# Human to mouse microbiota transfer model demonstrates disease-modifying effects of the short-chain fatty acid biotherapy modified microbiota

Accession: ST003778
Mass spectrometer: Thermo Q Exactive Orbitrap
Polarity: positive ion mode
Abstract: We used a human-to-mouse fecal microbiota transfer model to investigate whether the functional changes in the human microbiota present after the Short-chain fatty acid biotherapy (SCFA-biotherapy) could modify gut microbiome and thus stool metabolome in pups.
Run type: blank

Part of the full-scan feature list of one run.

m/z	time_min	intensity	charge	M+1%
212.050	27.05	9.8e4	-	-
159.008	27.06	2.6e5	-	-
261.122	27.06	2.4e5	-	-
333.167	27.06	1.3e5	-	-
264.159	27.06	1.3e5	-	-
121.065	27.06	9.9e4	-	-
390.225	27.06	8.0e4	-	-
157.087	27.06	7.4e4	-	-
251.164	27.08	2.3e5	-	-
311.186	27.08	2.1e5	1	33
168.999	27.08	1.8e5	-	-
262.144	27.08	1.5e5	-	-
503.299	27.08	9.1e4	-	-
238.027	27.08	8.2e4	-	-
328.212	27.09	1.5e5	-	-
332.186	27.09	1.4e5	-	-
175.112	27.09	1.4e5	-	-
198.952	27.09	1.2e5	-	-
117.981	27.09	1.0e5	-	-
224.092	27.09	9.4e4	-	-
319.162	27.09	8.6e4	-	-
398.254	27.09	8.0e4	-	-
204.036	27.09	7.4e4	-	-
167.034	27.11	2.1e5	-	-
197.955	27.11	2.1e5	-	-
212.929	27.11	2.1e5	-	-
465.206	27.11	1.4e5	-	-
361.177	27.11	1.1e5	-	-
118.050	27.11	9.9e4	-	-
145.050	27.11	9.8e4	-	-
192.066	27.11	8.5e4	-	-
352.909	27.12	2.3e5	-	-
281.129	27.12	1.8e5	-	-
309.167	27.12	1.6e5	-	-
157.098	27.12	1.5e5	-	-
142.098	27.12	1.5e5	-	-
125.108	27.12	1.4e5	-	-
121.040	27.12	1.3e5	-	-
347.197	27.12	1.3e5	-	-
156.077	27.12	1.2e5	-	-
87.092	27.12	1.2e5	-	-
176.129	27.12	1.0e5	-	-
237.113	27.12	9.2e4	-	-
337.235	27.12	9.1e4	-	-
246.207	27.14	2.5e5	-	-
191.999	27.14	2.2e5	-	-
273.076	27.14	2.2e5	-	-
275.932	27.14	2.2e5	-	-
145.134	27.14	1.9e5	-	-
143.118	27.14	1.6e5	-	-
486.020	27.14	1.5e5	-	-
90.055	27.14	1.3e5	-	-
143.082	27.14	1.2e5	-	-
139.087	27.14	1.1e5	-	-
265.179	27.14	1.1e5	-	-
243.196	27.14	1.1e5	-	-
209.093	27.14	1.1e5	-	-
173.118	27.14	1.1e5	-	-
275.163	27.14	9.6e4	-	-
140.071	27.14	9.4e4	-	-
428.255	27.14	8.3e4	-	-
276.929	27.14	7.9e4	-	-
124.087	27.16	2.1e5	-	-
140.082	27.16	1.9e5	-	-
182.082	27.16	1.9e5	-	-
297.243	27.16	1.8e5	-	-
215.104	27.16	1.6e5	-	-
127.039	27.16	1.5e5	-	-
186.077	27.16	1.3e5	-	-
120.066	27.16	1.2e5	-	-
132.077	27.16	9.7e4	-	-
190.144	27.17	2.6e5	-	-
128.119	27.17	2.4e5	-	-
114.066	27.17	1.9e5	-	-
308.569	27.17	1.7e5	-	-
256.139	27.17	1.4e5	-	-
136.076	27.17	1.4e5	-	-
98.071	27.17	1.3e5	-	-
116.082	27.17	1.2e5	-	-
141.103	27.17	1.1e5	-	-
392.287	27.17	9.7e4	-	-
208.134	27.17	9.0e4	-	-
99.055	27.19	1.3e5	-	-
141.066	27.20	1.1e5	-	-
114.055	27.22	2.2e5	-	-
599.403	27.22	2.2e5	-	-
88.076	27.22	2.2e5	-	-
126.066	27.22	9.0e4	-	-
396.917	27.23	2.1e5	-	-
350.268	27.23	2.0e5	-	-
159.113	27.23	1.2e5	-	-
184.134	27.23	9.6e4	-	-
158.118	27.25	2.2e5	-	-
400.887	27.25	1.9e5	-	-
230.175	27.25	1.3e5	-	-
186.124	27.25	1.3e5	-	-
210.113	27.25	1.1e5	-	-
212.175	27.26	2.4e5	-	-
293.223	27.26	2.3e5	-	-
141.091	27.26	1.8e5	-	-
152.128	27.26	1.7e5	-	-
193.143	27.26	1.6e5	-	-
187.108	27.26	1.4e5	-	-
135.102	27.28	2.4e5	-	-
168.102	27.28	1.6e5	-	-
195.089	27.30	2.0e5	-	-
279.231	27.30	1.9e5	-	-
197.119	27.30	1.7e5	-	-
310.243	27.31	2.6e5	-	-
124.097	27.33	2.4e5	-	-
125.071	27.33	2.2e5	-	-
107.070	27.34	2.5e5	-	-
241.191	27.36	2.5e5	-	-
371.265	27.39	2.5e5	-	-
117.070	27.40	2.6e5	-	-
181.098	27.42	2.5e5	-	-
135.102	27.65	2.7e5	-	-
256.060	27.77	2.5e5	-	-
137.071	27.80	2.1e5	-	-
286.311	27.80	2.1e5	-	-
245.140	27.80	2.0e5	-	-
314.270	27.80	1.9e5	-	-
120.056	27.80	1.5e5	-	-
163.123	27.82	2.5e5	-	-
332.164	27.82	2.2e5	-	-
241.134	27.82	1.9e5	-	-
188.129	27.83	2.2e5	-	-
212.034	27.83	2.2e5	-	-
151.087	27.85	2.2e5	-	-
151.112	27.85	1.7e5	-	-
219.175	27.88	2.5e5	-	-
227.195	27.88	2.5e5	-	-
453.597	27.88	2.0e5	-	-
274.911	27.89	2.5e5	-	-
162.077	27.89	2.1e5	-	-
399.252	27.89	1.8e5	-	-
292.191	27.91	2.2e5	-	-
279.216	27.93	2.4e5	-	-
144.102	27.93	1.9e5	-	-
191.165	27.97	1.9e5	-	-
172.117	27.99	1.9e5	-	-
162.930	28.00	2.5e5	-	-
680.453	28.00	2.3e5	-	-
183.080	28.02	2.3e5	-	-
171.139	28.02	1.7e5	-	-
142.087	28.03	2.6e5	-	-
117.070	28.03	1.7e5	-	-
118.065	28.08	2.0e5	-	-
197.129	28.09	2.7e5	-	-
162.930	28.09	1.9e5	-	-
126.055	28.11	2.4e5	-	-
296.919	28.13	2.4e5	-	-
114.055	28.14	2.5e5	-	-
136.022	28.14	1.9e5	-	-
157.097	28.16	2.0e5	-	-
212.129	28.17	2.5e5	-	-
109.101	28.19	2.1e5	-	-
169.098	28.20	1.9e5	-	-
195.114	28.25	2.2e5	-	-
111.056	28.25	2.0e5	-	-
92.043	28.30	2.5e5	-	-
132.102	28.37	2.4e5	-	-
109.101	28.37	2.3e5	-	-
130.087	28.51	2.6e5	-	-
188.176	28.51	1.7e5	-	-
227.131	28.53	2.4e5	-	-
111.055	28.53	2.4e5	-	-
111.044	28.53	2.3e5	-	-
250.052	28.53	2.3e5	-	-
515.350	28.56	2.1e5	-	-
156.102	28.57	2.5e5	-	-
139.050	28.57	2.2e5	-	-
222.113	28.57	2.2e5	-	-
240.132	28.57	2.0e5	-	-
165.049	28.59	2.7e5	-	-
193.097	28.59	2.3e5	-	-
193.134	28.59	2.0e5	-	-
169.098	28.60	1.8e5	-	-
127.087	28.60	1.7e5	-	-
156.139	28.62	2.5e5	-	-
158.118	28.62	2.3e5	-	-
199.170	28.63	2.4e5	-	-
304.249	28.63	1.9e5	-	-
126.066	28.63	1.0e5	-	-
208.170	28.65	2.0e5	-	-
286.201	28.66	1.9e5	-	-
172.117	28.66	1.5e5	-	-
294.207	28.68	2.4e5	-	-
152.017	28.68	2.4e5	-	-
212.165	28.68	2.1e5	-	-
197.129	28.68	1.5e5	-	-
276.184	28.68	1.1e5	-	-
314.270	28.70	1.6e5	-	-
214.181	28.71	1.6e5	-	-
113.071	28.73	2.4e5	-	-
128.082	28.73	2.4e5	-	-
224.186	28.73	1.6e5	-	-
142.123	28.73	1.6e5	-	-
147.984	28.73	1.4e5	-	-
136.062	28.73	1.3e5	-	-
